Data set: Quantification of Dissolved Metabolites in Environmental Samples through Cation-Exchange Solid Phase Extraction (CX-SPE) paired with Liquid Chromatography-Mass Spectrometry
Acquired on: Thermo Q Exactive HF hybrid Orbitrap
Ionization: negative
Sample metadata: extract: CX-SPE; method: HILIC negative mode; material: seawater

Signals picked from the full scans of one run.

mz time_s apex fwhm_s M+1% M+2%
133.051 403 4.6e5 10 - -
61.996 403 4.2e5 72 - -
186.078 403 3.4e5 11 - -
221.984 405 7.9e5 12 7 6
200.002 405 6.9e7 11 7 4
411.091 405 4.7e5 13 22 -
80.964 406 5.8e5 112 - -
201.001 406 3.8e5 11 - -
188.004 413 3.4e5 16 - -
182.994 415 7.1e5 13 21 -
122.975 421 1.2e6 89 3 -
139.006 425 5.3e5 52 - -
65.013 426 4.0e5 10 - -
114.019 431 6.5e5 17 - -
135.944 433 4.0e5 28 - -
166.054 436 2.4e7 536 - -
214.018 436 8.1e5 13 7 6
92.024 445 3.9e5 14 - -
106.040 452 5.2e6 13 5 -
123.970 452 5.3e5 6 - -
92.024 453 3.8e5 13 - -
121.051 453 3.6e5 6 - -
105.045 453 3.5e5 7 - -
152.986 454 4.2e5 10 - -
123.970 455 6.7e5 10 - -
137.986 458 1.4e6 10 2 3
172.991 461 1.8e7 12 6 5
65.013 466 5.6e5 5 - -
228.034 467 1.6e6 14 8 -
135.944 469 3.4e5 107 - -
75.008 474 8.0e5 34 - -
139.965 477 5.1e6 14 - -
96.959 477 3.2e6 15 - -
200.986 480 5.2e5 24 - -
65.013 487 5.4e5 6 - -
145.051 487 5.3e5 6 - -
92.024 487 4.4e5 6 - -
82.029 487 3.4e5 6 - -
68.013 487 3.3e5 6 - -
168.050 490 1.1e6 609 - -
139.006 490 5.0e5 64 - -
140.918 499 6.4e5 9 - -
252.884 499 5.4e5 9 - -
254.882 499 5.1e5 10 - -
80.916 500 5.9e6 9 - -
78.918 500 5.0e6 9 - -
142.916 500 6.6e5 9 - -
100.985 502 3.9e5 51 - -
65.013 504 5.3e5 10 - -
92.024 504 4.6e5 9 - -
96.976 505 8.4e5 385 - -
152.002 516 5.4e5 10 - -
170.996 518 5.7e5 178 - -
107.035 523 5.1e6 4 4 -
132.056 523 2.8e6 4 8 -
121.051 523 2.1e6 4 - -
131.035 523 1.2e6 4 - -
171.067 523 1.2e6 4 - -
133.051 523 1.1e6 4 - -
130.040 523 1.0e6 4 - -
120.056 523 1.0e6 5 5 -
139.965 523 1.0e6 3 - -
157.051 523 1.0e6 4 - -
199.007 523 9.9e5 3 - -
118.040 523 9.7e5 4 - -
134.035 523 8.3e5 5 - -
200.002 523 8.3e5 4 - -
147.067 523 7.3e5 4 - -
173.083 523 7.3e5 3 - -
90.009 523 6.6e5 3 - -
175.062 523 6.1e5 4 - -
200.094 523 5.5e5 5 - -
144.056 523 4.6e5 3 - -
172.062 523 4.3e5 3 - -
146.072 523 4.1e5 4 - -
189.078 523 4.1e5 5 - -
172.991 523 4.1e5 3 - -
198.078 523 4.0e5 4 - -
202.073 523 3.6e5 5 - -
187.062 523 3.4e5 5 - -
256.087 523 3.4e5 143 - -
185.083 523 3.3e5 3 - -
106.040 524 8.2e6 7 5 3
61.987 524 5.5e6 5 - -
109.040 524 1.7e6 5 6 -
145.051 524 1.4e6 4 - -
91.029 524 1.1e6 6 4 -
82.040 524 1.1e6 4 - -
148.051 524 9.1e5 4 - -
159.067 524 7.9e5 4 - -
136.051 524 6.9e5 4 - -
163.062 524 6.6e5 4 - -
105.045 524 6.5e5 6 - -
122.035 524 5.9e5 4 - -
66.009 524 5.8e5 4 - -
186.078 524 5.4e5 4 - -
150.067 524 5.1e5 4 - -
92.024 524 4.9e5 8 - -
135.067 524 4.6e5 4 - -
123.055 524 4.4e5 7 - -
